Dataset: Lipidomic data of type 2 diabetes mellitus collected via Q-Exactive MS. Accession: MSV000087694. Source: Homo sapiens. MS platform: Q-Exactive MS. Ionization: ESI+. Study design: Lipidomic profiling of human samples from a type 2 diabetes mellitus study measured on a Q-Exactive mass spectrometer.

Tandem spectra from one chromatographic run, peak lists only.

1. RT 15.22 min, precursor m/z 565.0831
m/z 89.0601:5  116.9680:63  118.9837:4  195.0359:100  268.9492:6  310.9964:5  329.0070:10  371.0537:65.

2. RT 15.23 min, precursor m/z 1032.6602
m/z 86.0969:16  124.9998:10  184.0731:100  838.6304:31  839.6331:6.

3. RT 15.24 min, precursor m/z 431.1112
m/z 92.0203:6  116.9681:100  134.9785:7  165.0908:6  195.0359:98  237.0827:76.

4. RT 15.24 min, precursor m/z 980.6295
m/z 86.0969:16  124.9998:9  184.0731:100  786.5997:26  787.6022:5.

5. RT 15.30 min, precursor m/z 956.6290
m/z 86.0969:15  124.9998:9  184.0730:100  762.5993:26  763.6036:5.

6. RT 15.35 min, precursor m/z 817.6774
m/z 60.0815:4  86.0969:19  124.9998:12  184.0731:100  185.0766:15  186.0777:7.

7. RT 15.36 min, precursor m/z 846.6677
m/z 86.0969:16  124.9997:7  184.0731:100  788.6151:16.

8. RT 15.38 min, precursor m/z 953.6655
m/z 86.0969:15  124.9998:9  184.0731:100  759.6362:16.

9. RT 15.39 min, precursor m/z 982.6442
m/z 86.0969:16  124.9998:10  184.0731:100  788.6152:26  789.6179:5.

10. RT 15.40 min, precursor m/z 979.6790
m/z 86.0969:15  124.9998:9  184.0731:100  785.6520:16.

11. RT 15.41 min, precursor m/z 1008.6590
m/z 86.0969:17  124.9998:9  184.0731:100  185.0767:7  813.6727:5  814.6305:22  815.6346:4.

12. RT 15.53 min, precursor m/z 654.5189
m/z 242.2470:3  280.2633:7  298.2747:7  320.2558:13  596.5583:3  618.5425:55  619.5452:9  654.5192:100.

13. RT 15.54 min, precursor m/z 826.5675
m/z 60.0816:4  86.0969:19  116.9681:47  124.9998:11  184.0732:100  185.0767:13  195.0359:61  632.5376:11.

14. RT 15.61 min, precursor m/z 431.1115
m/z 92.0203:5  116.9680:100  134.9787:8  195.0358:99  237.0825:84.

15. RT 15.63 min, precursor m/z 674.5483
m/z 60.0451:23  78.0111:7  81.0704:5  84.0449:5  262.2524:6  280.2634:11  298.2292:5  316.2398:8  334.2499:25  358.2498:11  376.2607:100  377.2644:8  394.2711:12  656.5374:7.

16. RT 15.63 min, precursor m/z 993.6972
m/z 86.0969:15  124.9998:9  184.0731:100  799.6675:17.

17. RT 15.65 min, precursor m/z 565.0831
m/z 89.0600:5  116.9681:67  118.9838:5  195.0359:100  268.9492:7  310.9970:6  329.0072:10  353.0424:4  371.0538:79  372.0570:4.

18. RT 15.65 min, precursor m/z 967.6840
m/z 86.0969:15  124.9998:9  184.0730:100  773.6501:14.

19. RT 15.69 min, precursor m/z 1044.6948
m/z 86.0969:18  124.9997:11  184.0730:100  850.6666:30  851.6716:6.

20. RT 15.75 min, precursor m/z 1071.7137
m/z 86.0969:15  124.9998:11  184.0730:100  185.0767:5  876.6816:17  877.6857:18.

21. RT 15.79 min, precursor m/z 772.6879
m/z 86.0970:6  116.9681:14  124.9997:4  184.0731:37  195.0359:14  237.0827:11  284.3310:5  536.6124:100  537.6157:13.

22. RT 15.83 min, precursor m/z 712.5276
m/z 81.0704:1  92.0230:2  95.0859:2  152.0318:2  360.2513:2  378.2614:7  450.3177:3  658.5402:2  676.5473:33  677.5549:6  712.5240:100.

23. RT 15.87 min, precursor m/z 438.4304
m/z 57.0706:7  60.0452:6  71.0863:5  338.3777:100  339.3809:9  368.3879:8  378.4075:6  396.4198:25.

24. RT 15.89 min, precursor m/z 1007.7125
m/z 86.0969:15  124.9998:9  184.0731:100  813.6829:17.

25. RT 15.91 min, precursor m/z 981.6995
m/z 86.0969:14  124.9999:9  184.0731:100  787.6678:16.

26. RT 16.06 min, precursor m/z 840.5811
m/z 86.0969:16  116.9681:79  124.9997:10  184.0732:88  185.0769:4  195.0359:100  646.5528:21.

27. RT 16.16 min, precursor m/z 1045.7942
m/z 91.0547:4  184.0731:17  280.2628:8  282.2787:11  308.2943:100  309.2978:7  623.5024:25  624.5058:4.

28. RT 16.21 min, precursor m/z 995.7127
m/z 86.0969:15  124.9998:9  184.0731:100  282.2788:6  801.6832:17.

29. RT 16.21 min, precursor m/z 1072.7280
m/z 86.0970:17  124.9999:10  184.0732:100  306.2788:38  307.2819:8  651.5338:10  652.5377:6  878.6984:34  879.7010:8.

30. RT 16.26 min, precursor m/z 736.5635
m/z 95.0495:4  105.0338:100  438.2765:64  439.2802:5  456.2870:14  718.5514:5  736.5610:5.

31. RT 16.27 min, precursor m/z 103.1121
m/z 53.0030:33  58.0660:18  59.0499:13  60.0452:21  60.0532:8  60.0815:9  61.0292:100  72.0814:5  74.0971:37.

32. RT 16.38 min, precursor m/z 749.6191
m/z 59.0612:95  60.0816:100  92.0242:5  95.0860:5  118.0499:4  119.0492:5  184.0734:5  392.2549:13  672.5341:17  673.5344:4.

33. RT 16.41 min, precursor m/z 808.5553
m/z 116.9681:76  195.0359:100  316.2397:12  334.2503:7  614.5264:21.

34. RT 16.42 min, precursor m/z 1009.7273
m/z 86.0969:15  124.9999:10  184.0731:100  815.6992:18.

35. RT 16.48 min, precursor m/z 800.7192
m/z 86.0970:9  116.9681:13  124.9998:6  184.0732:59  195.0360:17  237.0827:13  564.6437:100  565.6469:19.

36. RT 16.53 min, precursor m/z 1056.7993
m/z 308.2941:100  309.2975:6  310.3098:11  651.5334:23.

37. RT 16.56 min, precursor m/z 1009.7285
m/z 86.0969:13  124.9999:9  184.0731:100  815.6991:19.

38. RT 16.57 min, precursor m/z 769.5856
m/z 60.0816:7  128.0706:100  141.0655:13  184.0730:11  299.2126:4  309.2976:4  310.3096:9  471.2980:67  472.3011:8  489.3091:8  769.5757:7.

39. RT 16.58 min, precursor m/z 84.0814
m/z 53.0030:11  55.0550:100  84.0812:30.

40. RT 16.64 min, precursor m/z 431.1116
m/z 116.9681:100  134.9783:9  152.9889:4  165.0912:4  195.0359:98  237.0826:79.

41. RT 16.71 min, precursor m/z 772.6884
m/z 100.1124:14  184.0730:6  308.2943:20  578.6589:100  579.6627:16.

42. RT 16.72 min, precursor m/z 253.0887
m/z 59.0611:100  108.9267:54  116.9681:59  126.9370:11  132.9628:15  168.9838:45  193.0024:4  195.0359:44.

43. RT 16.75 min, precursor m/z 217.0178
m/z 92.0194:14  96.0205:3  116.0111:2  116.9682:5  130.0319:5  156.1379:5  172.0837:3  173.0802:3  217.0177:100.

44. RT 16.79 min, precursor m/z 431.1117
m/z 92.0218:5  116.9681:100  134.9784:9  195.0359:100  237.0826:80.

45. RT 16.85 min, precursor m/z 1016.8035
m/z 81.0704:4  282.2788:42  308.2943:80  309.2977:5  310.3099:100  311.3132:7  609.5229:5  611.5378:4.

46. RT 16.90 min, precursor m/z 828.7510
m/z 116.9681:15  184.0731:13  195.0360:19  237.0826:14  592.6747:100  593.6780:17.

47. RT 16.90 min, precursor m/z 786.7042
m/z 184.0732:16  592.6748:100  593.6782:17.

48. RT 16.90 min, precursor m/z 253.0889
m/z 59.0611:100  108.9268:44  116.9681:53  126.9373:7  132.9630:14  150.9556:7  168.9837:29  193.0030:7  195.0360:41.

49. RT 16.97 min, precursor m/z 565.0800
m/z 116.9681:64  118.9838:4  195.0359:100  268.9495:7  310.9964:5  329.0070:10  371.0539:72.

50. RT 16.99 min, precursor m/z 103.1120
m/z 53.0030:42  54.0108:4  58.0659:14  59.0500:11  60.0452:21  60.0533:13  60.0816:8  61.0292:100  67.9899:5  72.0815:5  74.0971:30  84.0812:5.

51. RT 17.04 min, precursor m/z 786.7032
m/z 184.0732:10  592.6747:100  593.6783:17.
